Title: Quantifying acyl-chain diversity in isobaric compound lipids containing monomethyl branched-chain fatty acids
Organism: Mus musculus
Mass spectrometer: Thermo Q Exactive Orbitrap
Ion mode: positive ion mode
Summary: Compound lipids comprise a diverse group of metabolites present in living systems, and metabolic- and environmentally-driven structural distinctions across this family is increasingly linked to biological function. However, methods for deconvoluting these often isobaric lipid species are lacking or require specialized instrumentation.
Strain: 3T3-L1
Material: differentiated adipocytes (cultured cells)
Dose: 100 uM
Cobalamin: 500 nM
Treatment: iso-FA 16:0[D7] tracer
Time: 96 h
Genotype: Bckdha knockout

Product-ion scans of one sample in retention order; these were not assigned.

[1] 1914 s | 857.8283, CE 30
467.8013 [999]
92.0070 [898]
106.8827 [760]
68.0214 [750]
62.9556 [702]
62.9525 [700]

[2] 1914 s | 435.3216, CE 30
365.8891 [999]
119.8856 [908]
188.2289 [839]
125.0601 [831]
92.0089 [804]
119.0313 [799]

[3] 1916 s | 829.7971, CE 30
549.4846 [999]
556.5311 [820]
558.5429 [741]
92.0078 [448]
92.0124 [332]
237.2213 [262]
774.9846 [259]
354.4118 [258]
559.4638 [256]
192.1491 [253]
348.2171 [240]
104.0096 [223]
200.2422 [222]

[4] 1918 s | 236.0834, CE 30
236.0824 [999]
92.0091 [41]
59.0111 [34]
111.1291 [34]
